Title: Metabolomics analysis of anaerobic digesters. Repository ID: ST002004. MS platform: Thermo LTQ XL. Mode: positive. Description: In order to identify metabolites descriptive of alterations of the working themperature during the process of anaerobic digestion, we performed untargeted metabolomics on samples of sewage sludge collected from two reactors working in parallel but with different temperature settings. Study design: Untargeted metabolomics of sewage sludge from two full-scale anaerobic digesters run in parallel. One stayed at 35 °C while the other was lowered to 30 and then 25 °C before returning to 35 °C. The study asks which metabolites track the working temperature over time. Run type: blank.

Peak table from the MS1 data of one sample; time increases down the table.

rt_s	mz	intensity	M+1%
35	267.172	1.1e4	-
35	79.991	7.7e3	-
36	277.128	1.4e4	-
36	294.154	6.6e3	-
36	299.110	6.3e3	-
37	60.044	3.0e5	-
37	152.959	1.7e4	-
37	226.180	6.1e3	-
38	239.106	5.2e3	-
39	415.324	8.8e3	-
40	60.044	3.9e5	-
40	105.042	1.4e4	-
40	82.052	7.7e3	-
40	235.154	7.6e3	-
41	228.196	4.1e4	-
41	255.206	8.5e3	-
42	112.895	2.2e4	-
43	207.159	2.5e4	-
44	88.075	2.8e5	-
44	368.028	1.0e4	-
44	194.855	9.5e3	-
44	224.185	5.5e3	-
45	424.363	1.2e4	-
45	64.016	8.7e3	-
45	200.164	5.9e3	-
46	502.373	7.4e4	24
46	286.107	1.5e4	-
46	523.302	1.4e4	-
46	172.133	1.2e4	-
47	437.373	3.4e4	-
47	496.420	1.8e4	-
47	152.959	1.4e4	-
48	251.185	8.1e4	-
48	482.404	4.3e4	-
48	144.982	3.4e4	-
48	468.388	2.4e4	18
48	273.167	2.2e4	-
48	143.081	1.5e4	-
49	546.399	9.6e4	24
49	590.425	8.1e4	35
49	284.222	7.4e4	-
49	634.452	4.5e4	-
49	526.430	4.2e4	-
49	193.143	4.1e4	-
49	678.479	2.5e4	-
49	512.414	2.4e4	-
49	567.329	1.7e4	-
49	166.097	1.5e4	-
49	114.091	1.4e4	-
49	286.123	1.3e4	-
49	105.042	1.2e4	-
49	122.096	9.6e3	-
49	95.024	8.4e3	-
49	286.102	7.8e3	-
49	100.112	5.3e3	-
50	244.190	1.7e4	-
50	272.258	1.6e4	-
50	377.326	7.1e3	-
50	60.057	6.3e3	-
51	123.091	2.4e5	3
51	165.109	5.3e4	-
51	246.206	4.4e4	-
51	192.141	1.6e4	-
51	118.086	9.0e4	-
51	176.139	6.0e4	-
51	140.001	4.6e4	-
51	181.028	4.3e4	-
51	200.023	2.5e4	-
51	170.128	1.2e4	-
51	372.347	1.0e4	-
51	67.029	6.7e3	-
52	79.989	3.4e5	-
52	123.091	2.1e5	4
52	274.274	4.1e4	-
52	130.158	3.5e4	-
52	290.268	3.1e4	-
52	117.113	2.2e4	-
52	155.087	8.7e3	-
52	146.093	7.9e3	-
52	275.109	7.4e3	-
52	82.970	6.3e3	-
52	164.103	6.1e3	-
52	419.277	6.1e3	-
52	158.012	5.8e3	-
53	242.284	1.9e5	17
53	101.071	1.5e5	-
53	118.086	7.2e4	-
53	166.106	3.0e4	-
53	124.086	2.5e4	-
53	479.277	7.3e3	-
53	164.103	7.2e3	-
53	274.237	6.2e3	-
53	411.321	5.9e3	-
54	358.368	4.0e4	23
54	328.321	2.3e4	-
54	302.305	2.1e4	-
54	153.090	2.0e4	-
54	300.201	7.2e3	-
54	164.116	5.3e3	-
54	262.201	5.2e3	-
55	64.015	1.7e5	-
55	74.096	5.4e4	-
55	112.895	3.0e4	-
55	356.352	2.6e4	28
55	111.067	1.1e4	-
55	316.321	8.0e3	-
55	275.277	5.4e3	-
57	330.336	4.8e4	21
57	123.940	1.0e4	-
57	81.044	9.9e3	-
58	104.992	6.6e4	-
58	202.969	5.2e3	-
59	64.015	3.9e5	-
59	120.966	4.9e4	-
59	136.940	2.6e4	-
59	114.892	2.5e4	-
59	139.914	2.4e4	-
59	399.999	1.4e4	-
59	384.026	7.9e3	-
59	138.938	5.6e3	-
60	96.921	4.8e4	-
60	382.028	2.6e4	-
60	398.002	2.5e4	-
60	325.072	2.0e4	-
60	114.894	1.6e4	-
60	80.948	1.0e4	-
60	286.098	6.1e3	-
61	112.895	1.0e5	-
61	308.095	6.9e4	11
61	98.918	1.2e4	-
61	131.081	7.4e3	-
61	186.995	6.8e3	-
61	455.962	6.0e3	-
61	303.308	5.6e3	-
62	325.073	2.0e4	-
62	123.940	1.2e4	-
62	609.175	1.1e4	-
62	366.054	5.9e3	-
63	105.042	2.0e4	-
63	326.067	2.0e4	-
63	289.113	9.3e3	-
63	199.188	6.7e3	-
63	82.052	5.9e3	-
63	153.063	5.2e3	-
63	286.106	1.9e4	-
63	166.974	1.6e4	-
63	168.933	1.2e4	-
63	593.201	6.2e3	-
64	553.208	9.5e3	-
64	56.049	7.6e3	-
64	364.091	7.6e3	-
65	81.987	6.9e4	-
65	325.069	1.4e4	-
65	288.117	1.3e4	-
65	165.109	1.2e4	-
65	268.098	8.0e3	-
66	88.075	2.5e5	-
66	173.078	2.4e4	-
66	424.363	5.9e3	-
66	408.368	5.5e3	-
67	152.959	2.2e4	-
67	286.103	1.0e4	-
67	81.520	6.3e3	-
69	189.052	3.1e4	-
69	268.097	1.6e4	-
69	438.380	8.9e3	-
69	89.079	5.8e3	-
70	378.322	1.1e4	-
71	286.107	1.4e4	-
72	88.075	2.6e5	-
72	165.113	1.1e4	-
72	419.276	6.1e3	-
73	146.980	7.7e3	-
74	151.096	1.2e5	6
74	114.091	1.3e4	-
74	172.152	6.4e3	-
76	60.044	3.3e5	-
76	212.149	2.6e4	-
76	268.103	2.1e4	-
76	196.126	1.4e4	-
76	571.219	1.0e4	-
76	88.075	2.7e5	-
76	114.893	6.6e3	-
76	79.029	6.0e3	-
78	164.110	3.1e5	-
78	168.122	4.2e4	-
79	193.143	8.9e3	-
79	172.133	5.4e3	-
80	195.123	1.1e5	-
80	325.071	2.0e4	-
80	268.098	1.2e4	-
80	567.328	5.9e3	-
81	60.044	3.3e5	2
81	198.922	8.9e3	-
81	424.363	7.6e3	-
83	165.113	1.2e4	-
83	397.294	8.0e3	-
84	88.075	2.7e5	-
84	195.122	1.9e5	-
84	217.104	3.1e4	-
84	289.113	7.9e3	-
84	380.337	7.5e3	-
84	286.127	6.3e3	-
85	83.060	2.9e4	-
86	233.078	2.7e4	-
87	120.966	1.7e4	-
87	325.072	1.6e4	-
87	81.044	7.9e3	-
87	59.061	5.7e3	-
88	88.075	2.7e5	-
89	288.117	8.8e3	-
89	199.180	7.5e3	-
89	100.112	7.3e3	-
89	391.224	5.7e3	-
90	286.107	1.6e4	-
90	326.067	1.5e4	-
90	118.086	1.5e4	-
90	286.122	1.2e4	-
90	407.205	6.4e3	-
90	136.061	5.7e3	-
90	251.185	5.7e3	-
90	122.096	5.3e3	-
90	60.044	3.7e5	-
91	364.342	6.1e3	-
92	286.129	5.2e3	-
95	60.044	3.6e5	-
95	112.895	2.1e4	-
96	105.042	2.2e4	-
96	326.065	1.4e4	20
98	165.113	1.1e4	-
102	95.024	5.4e3	-
103	79.990	1.2e4	-
103	172.133	7.2e3	-
103	194.855	6.2e3	-
103	523.302	6.0e3	-
103	479.277	5.5e3	-
104	88.075	2.5e5	-
104	67.029	7.3e3	-
104	112.050	6.2e3	-
105	59.060	3.6e5	-
105	60.044	3.0e5	-
105	251.185	5.7e3	-
107	59.060	3.5e5	-
108	325.073	1.7e4	-
108	268.097	1.5e4	-
108	380.337	7.3e3	-
110	60.044	3.6e5	-
111	105.042	1.6e4	-
111	256.175	1.5e4	-
111	96.922	1.1e4	-
111	166.097	6.0e3	-
112	60.044	3.2e5	-
112	112.895	2.8e4	-
112	152.959	2.1e4	-
112	168.933	1.0e4	-
112	81.044	5.8e3	-
112	206.024	5.1e3	-
113	164.110	2.6e5	-
113	286.120	1.8e4	-
113	261.130	6.0e3	-
114	83.060	1.4e4	-
115	239.149	2.3e4	-
115	377.326	5.3e3	-
116	88.075	2.7e5	-
116	114.091	1.4e4	-
117	165.113	1.3e4	-
117	124.086	1.3e4	-
117	140.002	6.5e3	-
117	98.919	5.5e3	-
117	172.133	5.2e3	-
118	479.276	5.8e3	-
120	60.044	3.9e5	-
120	118.086	1.4e4	-
120	364.091	6.1e3	-
121	325.072	1.6e4	-
121	286.099	6.1e3	-
122	88.075	2.8e5	-
122	105.042	1.7e4	-
122	277.105	7.5e3	-
122	193.143	7.4e3	-
122	112.050	6.4e3	-
123	96.921	1.3e4	-
123	81.044	7.8e3	-
123	136.061	5.4e3	-
124	104.992	2.3e4	-
124	152.959	2.1e4	-
124	286.107	1.7e4	-
124	200.023	6.8e3	-
124	288.121	5.9e3	-
124	435.251	5.6e3	-
125	60.044	3.7e5	-
126	286.122	1.2e4	-
126	288.117	1.1e4	-
126	123.940	6.7e3	-
126	711.070	5.4e3	-
127	326.066	1.2e4	-
128	82.052	7.8e3	-
128	553.208	6.2e3	-
129	88.075	2.8e5	-
132	206.024	7.3e3	-
133	60.044	3.9e5	-
133	105.042	1.7e4	-
133	166.974	1.4e4	-
133	286.099	6.0e3	-
133	95.060	6.0e3	-
133	419.276	5.4e3	-
134	114.091	1.7e4	-
134	124.087	8.8e3	-
134	56.049	6.5e3	-
134	100.112	5.6e3	-
134	715.064	5.3e3	-
134	164.110	2.3e5	-
135	88.075	2.7e5	-
135	364.342	5.2e3	-
136	325.072	1.6e4	-
136	286.106	1.4e4	-
136	288.117	9.0e3	-
136	122.096	7.3e3	-
136	252.019	5.3e3	-
137	165.110	6.3e3	-
139	60.044	3.5e5	-
139	89.079	8.0e3	-
141	60.044	4.0e5	-
142	60.044	3.3e5	-
142	88.075	2.6e5	-
142	325.073	1.6e4	-
142	244.190	9.7e3	-
144	105.042	1.9e4	-
144	152.959	1.8e4	-
144	96.921	1.6e4	-
144	207.159	9.4e3	-
144	713.068	6.3e3	-
145	79.990	1.7e4	-
145	286.107	1.5e4	-
145	79.029	6.7e3	-
146	227.128	5.4e3	-
147	80.993	1.1e4	-
148	60.044	3.7e5	-
148	255.243	5.5e3	-
148	715.065	5.3e3	-
148	145.097	5.1e3	-
149	415.325	9.3e3	-
150	104.992	4.2e4	-
150	182.948	2.1e4	-
150	286.122	1.0e4	-
150	239.106	5.9e3	-
152	244.190	7.4e3	-
153	88.075	2.7e5	-
153	120.966	9.8e3	-
154	114.091	1.5e4	-
154	80.948	5.2e3	-
155	200.023	5.9e3	-
156	268.103	1.8e4	-
156	165.113	1.3e4	-
156	300.201	9.5e3	-
156	289.113	6.2e3	-
156	331.340	5.5e3	-
158	60.044	3.8e5	2
158	88.075	2.8e5	-
158	172.152	7.0e3	-
159	118.086	2.1e4	-
159	325.072	1.6e4	-
160	112.050	5.8e3	-
162	326.067	1.2e4	-
163	268.097	1.8e4	-
163	166.097	5.4e3	-
165	286.099	5.6e3	-
167	325.072	1.7e4	-
167	286.121	1.5e4	-
167	424.363	8.6e3	-
168	60.044	4.0e5	-
168	380.337	5.1e3	-
169	118.086	1.7e4	-
171	114.091	1.5e4	-
171	96.922	1.2e4	-
171	368.028	5.8e3	-
172	101.071	6.1e4	-
172	198.922	9.3e3	-
173	143.081	1.1e4	-
173	344.228	6.4e3	-
174	89.079	6.3e3	-
175	165.109	9.2e3	-
176	164.110	2.3e5	-
176	397.294	6.6e3	-
176	634.451	6.6e3	-
177	59.060	3.7e5	-
177	146.980	1.9e4	-
177	136.061	6.9e3	-
178	81.044	6.7e3	-
179	325.072	1.6e4	-
180	95.024	8.2e3	-
180	512.415	7.4e3	-
180	166.097	6.4e3	-
180	113.045	5.4e3	-
181	547.402	8.9e3	-
182	104.992	1.7e4	-
182	326.067	1.3e4	-
182	711.070	5.3e3	-
183	268.103	1.6e4	-
183	286.106	1.3e4	-
